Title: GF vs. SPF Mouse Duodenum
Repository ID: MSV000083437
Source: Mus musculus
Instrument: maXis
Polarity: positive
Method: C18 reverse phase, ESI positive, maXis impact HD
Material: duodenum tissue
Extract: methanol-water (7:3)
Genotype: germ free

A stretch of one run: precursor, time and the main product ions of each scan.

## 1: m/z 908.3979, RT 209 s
[104.0749,16]  [166.0593,13]  [215.1483,13]  [243.1557,16]  [326.2376,13]  [334.1103,15]  [380.1472,36]  [381.1587,18]  [398.1662,20]  [416.1770,100]  [417.1812,16]  [461.1124,14]  [470.4649,13]  [473.2111,13]  [488.1934,13]  [529.2585,17]  [530.2606,14]  [577.3308,14]  [636.3203,13]  [644.3737,14]  [658.3505,17]  [674.3086,14]  [708.8395,15]  [790.7175,17]  [870.9636,16]  [904.4395,19]  [906.4151,20]  [908.3998,36]

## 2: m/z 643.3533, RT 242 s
[86.1091,19]  [89.0547,17]  [120.0848,20]  [197.1300,23]  [215.1419,27]  [227.1782,20]  [229.1215,21]  [229.1596,19]  [243.1353,22]  [245.1126,20]  [269.1233,19]  [276.0710,17]  [321.1581,18]  [331.1867,17]  [344.1754,22]  [385.2245,18]  [412.7083,17]  [415.2170,100]  [416.2255,51]  [443.2418,19]  [484.2772,21]  [495.2965,23]  [531.2841,50]  [539.3004,23]  [548.3192,28]  [581.3217,17]  [587.3378,22]  [641.3839,25]

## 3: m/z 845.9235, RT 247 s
[86.1065,8]  [155.0866,10]  [163.0634,6]  [196.0348,6]  [229.1246,6]  [230.1219,12]  [230.9365,7]  [244.0215,6]  [244.1302,100]  [245.1382,14]  [267.1313,6]  [337.2464,6]  [369.2070,6]  [473.2202,6]  [478.2541,7]  [508.2809,6]  [529.2576,7]  [559.3051,7]  [574.2452,6]  [580.8474,6]  [599.2537,7]  [688.1882,6]  [710.8740,6]  [724.3678,6]  [744.4011,6]  [842.3862,8]  [842.9036,9]  [845.9154,11]

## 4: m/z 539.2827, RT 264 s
[126.0283,7]  [127.0310,6]  [148.0084,100]  [150.0058,10]  [161.1407,5]  [201.1250,9]  [213.1643,6]  [355.2613,10]  [376.2554,5]  [394.2675,5]  [395.2529,16]  [396.2504,6]  [413.2681,18]  [414.2680,6]  [464.2465,5]  [484.2509,23]  [485.2501,6]  [502.2555,38]  [503.2653,17]  [504.2757,6]  [516.1788,7]  [520.2682,15]  [521.2739,13]  [522.2564,6]  [534.1886,5]  [536.2377,12]  [537.2355,7]  [539.2870,8]

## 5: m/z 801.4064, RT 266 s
[86.1064,13]  [116.8911,13]  [126.0272,22]  [169.1007,13]  [192.0169,12]  [278.1487,12]  [326.1606,12]  [462.2669,71]  [464.2743,16]  [475.2410,14]  [480.2751,100]  [481.2815,39]  [482.2805,29]  [483.2918,17]  [496.2673,15]  [498.2872,25]  [499.2813,21]  [516.2870,18]  [536.2938,20]  [538.2851,21]  [540.2277,12]  [540.2710,15]  [542.3228,23]  [543.2761,13]  [543.7356,13]  [571.4229,14]  [573.3011,13]  [668.4363,13]

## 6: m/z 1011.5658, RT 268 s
[126.0252,11]  [241.1946,7]  [320.2395,8]  [332.1621,6]  [335.2426,8]  [338.2581,6]  [383.2215,6]  [444.2466,9]  [452.2387,6]  [455.5378,7]  [456.0470,6]  [460.2531,6]  [461.2478,7]  [462.2668,16]  [478.2594,15]  [479.2683,11]  [480.2775,30]  [481.2769,12]  [496.2725,100]  [496.3344,8]  [497.2776,18]  [498.2842,45]  [499.2895,9]  [499.7204,6]  [500.2862,11]  [514.2783,6]  [617.2553,7]  [886.5497,9]

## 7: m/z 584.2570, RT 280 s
[103.0637,16]  [107.0978,13]  [109.1231,13]  [121.1066,14]  [122.1170,14]  [126.0285,21]  [142.0692,13]  [211.1555,17]  [227.1722,13]  [251.1756,34]  [253.2002,22]  [273.0575,14]  [278.1063,15]  [282.2287,13]  [313.1228,15]  [317.1526,13]  [381.0227,16]  [407.2894,42]  [425.3020,15]  [444.2221,15]  [455.3263,13]  [478.2719,13]  [514.2957,14]  [540.2681,17]  [550.2531,15]  [566.2483,30]  [568.1909,13]  [584.2589,100]

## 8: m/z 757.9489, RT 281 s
[126.0292,7]  [201.1657,10]  [251.9088,7]  [272.8992,7]  [319.2428,8]  [337.2537,22]  [338.2507,8]  [462.2667,91]  [463.2684,36]  [463.3373,8]  [464.2814,100]  [465.2850,42]  [465.3618,8]  [466.2769,21]  [467.2836,6]  [468.2882,9]  [480.2754,80]  [481.2784,28]  [482.2893,38]  [483.2926,12]  [483.3530,6]  [498.2841,92]  [499.2866,35]  [500.2977,9]  [501.3096,12]  [516.2950,43]  [517.3050,18]  [518.3020,9]

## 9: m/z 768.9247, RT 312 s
[159.0999,6]  [215.1541,7]  [286.1690,6]  [289.1324,6]  [316.8689,5]  [321.2789,5]  [337.2337,6]  [354.1613,6]  [356.1804,5]  [415.2803,5]  [453.3509,6]  [459.1765,6]  [464.2794,100]  [465.2860,15]  [466.2820,18]  [467.0530,7]  [482.2901,15]  [484.3019,15]  [500.2977,9]  [500.3522,5]  [504.2720,9]  [517.3282,7]  [522.2822,26]  [523.2873,9]  [524.3095,6]  [537.2429,6]  [544.2599,5]  [651.4473,5]

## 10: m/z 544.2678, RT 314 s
[127.0573,15]  [143.0895,32]  [145.1047,15]  [156.0459,15]  [161.1347,17]  [169.1137,14]  [197.1019,16]  [199.1472,29]  [215.1837,18]  [223.1490,18]  [227.1871,15]  [231.1707,21]  [251.1800,24]  [260.1754,15]  [295.2383,21]  [297.2171,22]  [317.2334,15]  [349.2181,15]  [364.2920,15]  [365.2762,21]  [367.1850,15]  [375.3038,16]  [393.3178,20]  [411.3163,22]  [490.2929,39]  [518.2374,16]  [542.2510,18]  [544.2687,100]

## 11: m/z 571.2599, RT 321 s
[109.1082,14]  [145.1175,14]  [149.1415,13]  [172.1227,12]  [185.0761,14]  [202.1060,13]  [217.1030,11]  [221.1341,11]  [232.1337,12]  [233.1827,12]  [251.2024,13]  [281.0968,13]  [287.1312,13]  [326.1675,14]  [346.1560,11]  [375.6855,12]  [378.2134,16]  [431.2078,12]  [431.8685,12]  [439.3210,17]  [445.0757,13]  [457.3284,24]  [475.3396,19]  [475.4443,16]  [491.3069,16]  [532.3280,13]  [553.2539,13]  [571.2623,100]

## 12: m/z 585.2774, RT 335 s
[86.1083,9]  [95.0939,8]  [125.0089,8]  [133.0893,6]  [137.0627,9]  [139.1182,8]  [146.0625,6]  [146.1083,7]  [173.1362,7]  [188.1583,7]  [201.9820,6]  [218.9936,9]  [225.0982,6]  [271.2140,7]  [298.1348,13]  [299.1449,7]  [317.6974,9]  [413.3381,6]  [453.3127,7]  [463.0651,7]  [469.3088,11]  [549.2590,9]  [549.3265,7]  [557.2942,6]  [565.2401,7]  [567.2639,17]  [583.2494,15]  [585.2740,100]

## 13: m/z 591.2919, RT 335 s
[81.0823,11]  [142.9429,22]  [175.0876,10]  [180.0700,10]  [185.1710,9]  [196.0290,12]  [197.0740,11]  [197.1633,9]  [199.1528,11]  [215.2124,12]  [267.1797,10]  [288.1328,10]  [295.1495,11]  [304.1127,10]  [337.1109,10]  [337.2058,9]  [341.2257,12]  [353.7685,11]  [393.3307,12]  [408.2255,9]  [412.1104,11]  [432.1955,9]  [453.3508,12]  [479.0841,9]  [494.4203,14]  [519.2606,12]  [532.6865,11]  [591.2906,100]

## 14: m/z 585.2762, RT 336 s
[86.1106,8]  [95.0920,6]  [105.0770,7]  [110.0759,6]  [142.9421,5]  [155.1186,6]  [178.1042,5]  [184.0763,9]  [185.0790,6]  [214.1697,6]  [227.1936,8]  [242.1338,6]  [256.1512,6]  [297.1312,6]  [298.1383,6]  [355.1457,6]  [392.2315,7]  [431.2496,6]  [479.0232,7]  [487.3154,13]  [488.3191,8]  [549.2676,7]  [567.2604,19]  [567.3250,6]  [568.2661,9]  [568.3197,6]  [583.2877,9]  [585.2723,100]

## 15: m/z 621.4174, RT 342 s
[86.1009,10]  [91.0596,9]  [102.0630,10]  [147.1216,10]  [151.0143,9]  [169.1369,10]  [172.1281,9]  [230.2490,11]  [233.2225,12]  [286.8789,9]  [319.1020,10]  [335.1866,11]  [341.1486,9]  [369.2371,11]  [426.3348,9]  [441.8488,10]  [443.3041,11]  [448.8586,10]  [451.7734,10]  [473.3235,13]  [491.3179,9]  [561.1959,10]  [562.0863,11]  [563.1142,10]  [586.2826,11]  [598.3531,9]  [603.4501,11]  [621.4153,100]

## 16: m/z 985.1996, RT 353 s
[127.0395,10]  [194.8175,8]  [197.1271,8]  [215.1407,100]  [215.1733,8]  [216.1424,13]  [217.1473,7]  [233.2074,7]  [279.1311,10]  [371.1075,8]  [373.2015,10]  [441.3644,9]  [471.2544,8]  [504.3578,8]  [507.1832,8]  [515.6931,11]  [535.3373,10]  [538.2757,8]  [564.3936,8]  [615.3246,14]  [664.9981,8]  [719.8780,11]  [769.8675,11]  [841.4916,10]  [843.4655,13]  [843.6439,9]  [943.9881,9]  [975.4885,12]

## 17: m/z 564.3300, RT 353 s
[133.1031,13]  [142.9660,13]  [144.0733,14]  [148.0093,100]  [153.0732,14]  [163.1521,13]  [164.9291,13]  [175.1535,13]  [176.0675,14]  [220.8360,16]  [229.1184,15]  [230.1697,13]  [260.1211,17]  [269.1883,17]  [290.1170,14]  [301.2080,13]  [324.0892,13]  [382.2026,15]  [397.0336,16]  [409.9988,15]  [422.1139,15]  [429.2707,13]  [446.2263,14]  [462.2487,13]  [512.3130,14]  [528.3121,65]  [529.3124,19]  [546.3018,15]

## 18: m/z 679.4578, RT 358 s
[104.1115,11]  [110.0781,10]  [111.0521,10]  [120.0869,13]  [128.0969,10]  [160.0869,12]  [199.0268,12]  [217.1415,9]  [229.0763,10]  [243.1558,9]  [264.9977,10]  [291.0591,11]  [329.1151,10]  [350.2184,12]  [354.6817,9]  [356.1873,11]  [357.2132,9]  [375.2973,10]  [389.0652,9]  [389.2966,9]  [391.2036,12]  [395.3008,11]  [438.9083,10]  [480.2078,11]  [483.0696,10]  [512.9928,11]  [604.3152,9]  [679.4601,100]

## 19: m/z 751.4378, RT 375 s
[85.0346,8]  [104.1134,10]  [146.9842,10]  [166.0926,8]  [184.0773,8]  [186.1325,9]  [214.1552,7]  [229.2778,8]  [282.0078,9]  [319.1198,8]  [330.8770,8]  [334.1575,8]  [341.1891,9]  [342.1591,8]  [360.2588,7]  [405.7512,7]  [437.1923,100]  [437.2366,25]  [438.1945,28]  [439.2048,14]  [440.2023,8]  [460.7368,9]  [468.2943,10]  [506.2522,8]  [518.2285,8]  [542.3150,11]  [653.3869,7]  [654.2408,9]

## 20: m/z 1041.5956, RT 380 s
[104.1118,10]  [136.0781,8]  [184.0775,6]  [359.2679,7]  [367.1172,7]  [405.1396,8]  [425.3225,6]  [464.8902,7]  [494.3239,7]  [516.3125,8]  [538.2443,9]  [538.3826,6]  [540.3022,17]  [541.3116,9]  [541.3502,8]  [542.3234,100]  [542.4293,7]  [543.3247,36]  [544.3256,11]  [563.4881,7]  [564.3026,15]  [565.3087,16]  [566.3134,12]  [756.4312,6]  [895.9100,7]  [901.5118,6]  [949.5128,6]  [1037.6530,7]

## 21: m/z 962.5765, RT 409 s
[155.0130,9]  [184.0809,13]  [228.7796,11]  [246.8220,9]  [282.2797,11]  [293.8308,9]  [313.2747,42]  [314.2750,10]  [350.7260,12]  [363.3308,14]  [388.1852,12]  [393.2657,12]  [394.2400,9]  [395.2313,11]  [436.2835,55]  [437.2745,12]  [451.2816,12]  [454.2922,100]  [455.2936,32]  [479.5305,9]  [496.3367,77]  [497.3367,22]  [498.3502,20]  [504.3173,15]  [505.2087,11]  [506.3084,11]  [518.3261,38]  [519.3263,15]

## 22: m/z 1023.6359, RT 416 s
[112.0118,8]  [177.8891,8]  [182.9405,9]  [184.0761,32]  [185.0749,10]  [242.9909,8]  [496.3383,71]  [497.3423,39]  [498.3417,20]  [502.2935,8]  [518.3226,31]  [519.3332,13]  [522.3553,38]  [523.3550,22]  [524.3599,16]  [542.5814,9]  [543.3207,8]  [544.3345,100]  [544.4450,24]  [545.3389,59]  [546.2629,8]  [546.3531,26]  [548.4965,10]  [568.3342,10]  [570.3507,10]  [578.3188,10]  [612.3249,9]  [1019.6910,12]

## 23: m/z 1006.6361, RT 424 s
[97.0324,6]  [104.1135,10]  [184.0746,15]  [188.1287,6]  [251.1024,5]  [298.1835,5]  [444.2890,6]  [463.7121,5]  [485.2638,4]  [496.3424,12]  [497.3489,4]  [497.9237,5]  [507.2733,4]  [510.3562,11]  [518.3190,23]  [518.3867,5]  [520.3374,7]  [520.8345,6]  [522.3542,100]  [522.4213,6]  [523.3593,26]  [524.3505,4]  [524.3622,7]  [534.3495,5]  [544.3344,14]  [570.3470,7]  [572.3845,4]  [645.2631,5]

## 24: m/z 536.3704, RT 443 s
[86.1064,16]  [92.9930,11]  [98.1219,12]  [102.0611,11]  [104.1132,22]  [138.9705,15]  [145.0172,14]  [146.9866,14]  [149.0034,11]  [166.1361,12]  [184.0778,100]  [199.9109,11]  [211.1435,15]  [251.1618,13]  [288.2071,10]  [289.9713,11]  [326.1716,11]  [340.2937,11]  [341.2368,12]  [341.3029,21]  [343.1489,11]  [353.3238,12]  [354.3072,11]  [385.3021,14]  [391.2755,12]  [488.2953,12]  [518.3551,15]  [536.3672,18]

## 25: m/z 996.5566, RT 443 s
[184.0771,12]  [185.0791,12]  [208.0014,10]  [283.0001,11]  [285.2215,12]  [341.3075,11]  [395.3163,10]  [421.2577,19]  [427.0904,11]  [430.6843,11]  [442.6556,11]  [465.3179,11]  [466.2532,10]  [471.2481,10]  [474.0027,11]  [482.3180,12]  [483.3225,14]  [497.3021,11]  [520.2849,12]  [524.3783,22]  [546.3523,43]  [546.4282,12]  [547.3552,22]  [548.2931,100]  [548.5208,10]  [549.2956,25]  [550.3003,25]  [552.3123,11]

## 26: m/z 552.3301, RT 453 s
[80.0941,8]  [86.1104,10]  [96.0911,7]  [104.1172,19]  [106.0575,7]  [109.1066,7]  [110.0387,7]  [111.1319,8]  [140.0725,7]  [168.0148,10]  [173.0252,7]  [175.1040,8]  [184.0773,100]  [185.0801,7]  [211.0344,7]  [238.9775,8]  [240.0004,9]  [246.0133,8]  [251.1027,8]  [258.0005,7]  [277.2056,9]  [311.9985,10]  [314.0255,9]  [334.3095,7]  [367.3178,16]  [465.1093,7]  [506.3647,12]  [524.2642,8]

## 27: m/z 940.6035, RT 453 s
[104.1131,12]  [152.9309,9]  [170.1394,7]  [184.0769,13]  [201.0571,7]  [216.0596,6]  [217.1362,7]  [286.2237,6]  [367.3042,5]  [386.4474,7]  [388.1374,7]  [421.2332,5]  [423.2756,7]  [478.4724,5]  [487.2862,5]  [508.3491,6]  [518.3115,6]  [521.9519,7]  [524.1295,7]  [524.3700,100]  [525.3718,42]  [525.4501,7]  [526.3738,5]  [537.4069,5]  [546.3525,22]  [546.4898,5]  [688.2886,7]  [916.5801,5]

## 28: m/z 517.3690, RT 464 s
[86.1063,10]  [104.1129,20]  [122.0397,10]  [127.0102,10]  [143.0195,16]  [149.0153,11]  [170.0350,10]  [181.1919,10]  [184.0748,37]  [184.1066,14]  [186.2082,10]  [206.0532,10]  [248.0869,10]  [285.2245,10]  [296.2088,11]  [329.1902,11]  [342.3058,9]  [382.3341,9]  [415.1786,13]  [434.2390,11]  [434.2928,10]  [447.2912,10]  [457.2441,13]  [459.2470,18]  [462.2309,9]  [469.3181,9]  [514.5012,11]  [517.3657,100]

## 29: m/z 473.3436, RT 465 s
[95.0938,8]  [107.0173,6]  [137.0347,10]  [151.0801,9]  [155.1482,8]  [169.1653,10]  [178.9008,7]  [182.0438,10]  [240.9196,10]  [249.1871,9]  [257.0967,8]  [261.1156,9]  [279.0577,9]  [324.0173,9]  [325.1346,10]  [326.8718,7]  [328.0300,7]  [358.2691,7]  [360.1302,7]  [360.3377,11]  [363.1355,6]  [367.1809,8]  [379.1769,7]  [385.2277,7]  [453.0289,8]  [471.1719,10]  [471.2336,8]  [473.3437,100]

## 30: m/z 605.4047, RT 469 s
[93.0814,8]  [95.0981,10]  [97.1070,8]  [109.1129,10]  [119.0917,8]  [121.9304,8]  [128.1625,9]  [134.0523,9]  [142.0078,7]  [163.0891,9]  [164.9270,7]  [165.0956,100]  [165.1236,10]  [166.1004,16]  [199.0496,8]  [205.1306,7]  [248.9246,7]  [266.1710,7]  [301.1329,8]  [301.1846,7]  [313.1899,7]  [342.3109,7]  [352.2458,7]  [430.3887,8]  [488.2712,12]  [490.2758,8]  [527.2927,8]  [546.3386,8]

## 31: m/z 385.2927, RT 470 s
[97.1089,4]  [109.0713,4]  [112.1273,6]  [121.0343,5]  [136.9537,4]  [147.1220,4]  [169.0056,5]  [171.1182,4]  [180.0785,6]  [197.0634,4]  [200.0998,5]  [201.1669,4]  [207.0652,4]  [213.9405,5]  [216.1880,4]  [217.1946,5]  [251.1309,4]  [255.1443,6]  [256.9064,4]  [274.9068,5]  [324.3267,39]  [325.3311,6]  [327.0669,4]  [327.1784,4]  [327.3438,4]  [329.2852,4]  [381.7022,5]  [385.2920,100]

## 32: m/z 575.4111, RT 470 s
[86.1085,9]  [104.1142,14]  [133.0369,8]  [134.0959,8]  [137.1305,9]  [155.0200,15]  [162.0650,10]  [179.1088,10]  [184.0780,37]  [185.0836,12]  [189.1362,9]  [218.1624,9]  [297.2405,10]  [333.2469,8]  [338.3099,11]  [357.2288,10]  [399.2914,13]  [415.2206,12]  [431.2797,14]  [453.7203,10]  [456.7528,11]  [460.2303,8]  [460.9983,11]  [463.2161,8]  [467.2163,10]  [474.7183,10]  [512.2690,16]  [575.4107,100]

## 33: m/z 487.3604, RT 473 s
[80.9163,10]  [118.0917,9]  [142.9427,8]  [149.1010,4]  [183.0517,5]  [200.0522,5]  [223.0488,6]  [245.1039,7]  [249.1819,7]  [250.1210,8]  [308.1134,7]  [314.1688,8]  [316.1662,5]  [334.9622,7]  [337.2107,8]  [343.1243,6]  [350.0334,7]  [366.1700,7]  [369.1964,6]  [371.1853,5]  [371.2159,6]  [376.2540,4]  [401.1768,7]  [427.2152,8]  [431.3751,4]  [463.1695,5]  [475.2040,8]  [487.3590,100]

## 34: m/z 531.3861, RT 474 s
[89.0145,10]  [104.1239,10]  [133.0370,8]  [143.0208,30]  [155.0374,7]  [177.1272,7]  [177.1590,7]  [184.0777,7]  [197.9993,9]  [205.9399,6]  [227.1284,11]  [242.2892,6]  [255.9865,9]  [281.1913,8]  [285.2794,10]  [293.1934,9]  [297.2475,6]  [314.1933,6]  [323.2675,7]  [329.2168,8]  [341.3114,8]  [344.3218,9]  [355.2817,9]  [365.1814,8]  [371.1812,7]  [437.1992,8]  [516.0059,6]  [531.3867,100]

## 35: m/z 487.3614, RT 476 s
[82.9528,10]  [108.0628,8]  [134.1720,9]  [149.0985,8]  [149.9297,9]  [159.0829,9]  [175.0093,11]  [201.0768,13]  [209.1145,12]  [212.1013,9]  [242.2831,20]  [285.2795,11]  [290.2702,8]  [310.2770,10]  [349.2973,8]  [352.0967,10]  [367.2012,12]  [368.2116,10]  [373.2139,11]  [391.2100,8]  [392.2605,9]  [410.2576,12]  [419.1919,9]  [437.1662,10]  [441.3156,11]  [471.3551,10]  [485.3411,9]  [487.3600,100]

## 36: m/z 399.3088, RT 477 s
[105.0794,9]  [107.0918,9]  [117.0792,12]  [119.0896,10]  [121.0708,13]  [121.1089,9]  [123.1214,12]  [124.9627,11]  [129.1162,12]  [171.1206,9]  [173.1029,10]  [177.1327,9]  [181.1016,12]  [187.1543,11]  [193.1239,10]  [194.0477,10]  [195.1041,11]  [217.2038,20]  [223.0252,9]  [223.1485,10]  [243.1721,9]  [271.0482,14]  [296.2929,9]  [297.3027,9]  [311.2413,10]  [355.3570,13]  [359.2121,10]  [399.3093,100]

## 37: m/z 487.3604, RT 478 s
[86.1031,10]  [107.0836,10]  [122.1106,7]  [153.1254,13]  [154.9460,7]  [177.0084,10]  [193.0963,9]  [203.0691,9]  [205.0511,13]  [215.0209,7]  [215.1783,10]  [225.0872,7]  [242.2029,7]  [244.9640,9]  [289.2316,10]  [311.2970,9]  [358.1693,7]  [376.2387,8]  [391.2535,7]  [395.1914,9]  [419.1881,9]  [422.4299,7]  [424.3278,7]  [433.1938,9]  [438.1982,8]  [485.1137,10]  [485.2603,7]  [487.3618,100]

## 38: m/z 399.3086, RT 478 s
[55.0145,8]  [91.0655,6]  [93.0737,8]  [95.0922,6]  [97.1069,8]  [105.0772,6]  [110.0741,7]  [119.0938,8]  [131.0543,9]  [147.0834,7]  [161.1377,8]  [173.1314,8]  [185.1444,8]  [188.8411,8]  [189.1307,8]  [229.1670,8]  [230.0616,8]  [267.2193,8]  [281.1412,9]  [283.2684,8]  [287.1558,6]  [296.2928,11]  [297.3091,6]  [311.1913,7]  [322.0212,8]  [333.1996,9]  [397.4464,7]  [399.3064,100]

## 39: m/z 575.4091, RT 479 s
[98.9884,10]  [143.0947,10]  [184.0748,16]  [196.8681,9]  [203.0376,10]  [209.1154,11]  [214.9127,12]  [229.1098,14]  [239.1218,9]  [241.0160,12]  [252.0989,11]  [258.1217,10]  [260.8531,10]  [270.9464,11]  [280.2087,10]  [311.1141,12]  [312.2596,16]  [333.2323,9]  [364.0805,9]  [377.2686,10]  [383.1949,10]  [384.2035,9]  [425.2612,10]  [477.2249,9]  [517.3295,17]  [518.3428,9]  [527.7307,9]  [575.4129,100]

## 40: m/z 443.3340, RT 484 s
[93.0832,6]  [97.0696,7]  [98.9949,9]  [119.0980,9]  [123.0500,9]  [129.0640,12]  [135.1244,7]  [136.0780,8]  [153.0020,5]  [165.0979,7]  [183.0460,9]  [187.0315,7]  [197.0800,6]  [269.1071,8]  [295.2183,6]  [308.2350,6]  [315.7275,5]  [316.2328,5]  [334.0745,8]  [334.1254,8]  [340.3163,9]  [346.3606,5]  [351.0265,7]  [371.1923,7]  [403.1973,7]  [404.6675,6]  [441.2565,6]  [443.3336,100]

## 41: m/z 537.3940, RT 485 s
[86.1047,14]  [91.0635,15]  [101.0277,14]  [121.1064,11]  [125.0246,11]  [148.0080,24]  [156.9662,13]  [209.1210,14]  [217.0216,12]  [231.1813,15]  [242.2982,11]  [249.1940,11]  [256.3234,12]  [265.1629,12]  [286.1476,13]  [294.1331,10]  [362.2656,14]  [365.2645,11]  [365.3595,10]  [378.2282,11]  [401.2716,15]  [427.1774,11]  [439.0669,11]  [457.3536,14]  [485.6643,13]  [499.3663,11]  [523.6693,14]  [537.3910,100]

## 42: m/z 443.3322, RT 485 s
[84.0897,5]  [110.0761,7]  [121.1086,7]  [142.0787,5]  [155.0124,5]  [162.1282,4]  [170.1080,5]  [184.0532,5]  [190.1257,5]  [203.0573,5]  [209.1136,11]  [210.1283,4]  [217.1300,5]  [229.1939,5]  [276.8909,7]  [311.2932,4]  [314.2739,5]  [322.3528,4]  [344.2108,5]  [371.1769,5]  [377.7971,4]  [381.0536,5]  [383.3153,5]  [384.3239,5]  [428.8924,4]  [439.7961,6]  [440.8765,8]  [443.3319,100]

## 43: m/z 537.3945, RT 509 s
[93.0775,4]  [133.1194,6]  [145.0138,5]  [148.0056,4]  [156.0437,5]  [156.1455,4]  [166.0954,5]  [178.0701,5]  [185.0902,4]  [205.1047,5]  [219.1793,4]  [224.1493,5]  [242.2889,4]  [265.1339,4]  [276.1406,4]  [283.2841,4]  [311.3103,4]  [361.2826,5]  [369.2042,5]  [379.2359,4]  [410.3335,4]  [412.9833,4]  [417.2886,4]  [504.3361,4]  [521.2476,4]  [534.3588,5]  [535.3006,4]  [537.3946,100]

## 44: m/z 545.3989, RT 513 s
[147.0061,8]  [160.0441,11]  [179.1964,9]  [184.0828,14]  [195.0036,8]  [211.0629,10]  [229.1698,18]  [240.1309,9]  [265.1338,9]  [265.1855,10]  [266.1673,9]  [267.1151,8]  [339.2902,10]  [364.8922,9]  [365.1391,9]  [416.3185,8]  [427.9789,11]  [463.3696,8]  [469.3365,9]  [487.0891,12]  [487.2874,9]  [487.3874,9]  [488.2819,9]  [512.3495,12]  [517.3019,8]  [542.2174,10]  [543.3655,15]  [545.3992,100]

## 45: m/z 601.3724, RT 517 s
[50.0210,10]  [101.0676,13]  [107.0565,12]  [111.0311,10]  [123.9445,10]  [135.0249,9]  [140.0741,11]  [149.0644,13]  [151.1512,9]  [163.1138,35]  [173.0867,9]  [178.1282,11]  [184.0799,10]  [212.0949,9]  [231.1599,9]  [267.1235,53]  [267.1668,10]  [268.1269,13]  [323.1873,100]  [324.1875,16]  [351.2086,9]  [369.1839,9]  [415.1769,12]  [422.0731,13]  [440.3211,10]  [486.2160,9]  [507.3623,9]  [527.2926,31]

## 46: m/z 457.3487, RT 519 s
[86.1084,5]  [97.1088,3]  [105.0180,5]  [109.1106,11]  [181.1228,4]  [186.8168,4]  [187.1049,3]  [206.1079,4]  [223.0692,4]  [237.1094,4]  [244.0588,5]  [251.1685,4]  [276.2430,3]  [287.1724,4]  [329.2849,3]  [343.1457,4]  [347.1415,3]  [349.4007,3]  [362.6932,3]  [365.3039,3]  [367.8601,3]  [394.2267,3]  [417.4794,3]  [427.2677,3]  [438.0968,3]  [455.3376,5]  [455.7311,3]  [457.3497,100]

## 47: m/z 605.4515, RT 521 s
[95.9586,5]  [131.0406,4]  [132.1077,4]  [164.0804,4]  [170.0744,4]  [184.0746,5]  [187.0615,4]  [227.1792,4]  [235.0419,4]  [242.1003,4]  [251.1812,4]  [256.8871,4]  [265.2148,4]  [273.0674,4]  [277.1425,4]  [279.1249,4]  [293.1080,4]  [298.1836,4]  [301.1151,5]  [305.2341,5]  [321.2510,4]  [322.2744,4]  [325.1366,5]  [325.2106,100]  [326.2146,24]  [329.3355,4]  [537.3808,4]  [603.4369,12]

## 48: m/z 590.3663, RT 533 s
[86.1105,10]  [87.9014,9]  [126.0337,11]  [159.1030,9]  [171.1106,11]  [193.0051,10]  [198.1310,9]  [218.1568,10]  [237.0824,10]  [262.1455,18]  [280.1518,32]  [294.9935,11]  [298.1698,9]  [324.1762,10]  [388.3609,9]  [418.2191,13]  [470.3296,16]  [474.2709,9]  [495.0501,10]  [502.3658,9]  [521.3529,10]  [528.3267,13]  [530.3436,42]  [531.3514,10]  [532.3536,18]  [588.3484,13]  [588.5695,10]  [590.3695,100]

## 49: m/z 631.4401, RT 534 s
[113.0723,14]  [117.0982,10]  [138.1451,11]  [142.9736,12]  [157.1260,12]  [162.9115,12]  [175.1330,11]  [188.0991,13]  [210.1604,11]  [219.0679,12]  [220.0723,11]  [241.0564,10]  [242.0048,14]  [245.0790,10]  [251.0934,10]  [251.1848,14]  [252.1624,11]  [284.2632,11]  [322.1572,14]  [376.8982,10]  [387.2404,10]  [493.2251,11]  [502.3881,13]  [537.2679,11]  [552.3891,10]  [611.4186,12]  [621.4077,11]  [631.4362,100]

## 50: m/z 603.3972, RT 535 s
[123.0810,12]  [129.0528,18]  [151.1344,12]  [177.1298,12]  [208.1020,13]  [215.1255,13]  [225.1376,15]  [227.1224,12]  [228.1811,15]  [256.1105,12]  [270.1203,12]  [273.1562,12]  [305.2690,13]  [333.1308,12]  [353.2051,12]  [377.2954,15]  [389.1953,13]  [398.3942,12]  [399.2954,13]  [409.2742,14]  [439.3298,12]  [521.3996,20]  [523.3969,14]  [543.3724,34]  [543.4639,14]  [544.3565,14]  [601.4415,13]  [603.3983,100]

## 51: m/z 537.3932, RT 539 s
[100.0928,14]  [109.1085,20]  [111.8726,15]  [125.0690,19]  [133.1009,13]  [170.9983,15]  [177.0977,14]  [210.0043,17]  [219.2144,13]  [256.2723,18]  [271.1292,15]  [282.2818,38]  [283.2617,29]  [283.2913,16]  [284.2765,15]  [285.0112,14]  [286.0246,13]  [292.2744,13]  [355.0599,16]  [363.1815,22]  [363.2459,14]  [371.1448,13]  [421.4608,14]  [423.2051,15]  [467.2198,16]  [489.4123,16]  [535.3098,15]  [537.3944,100]
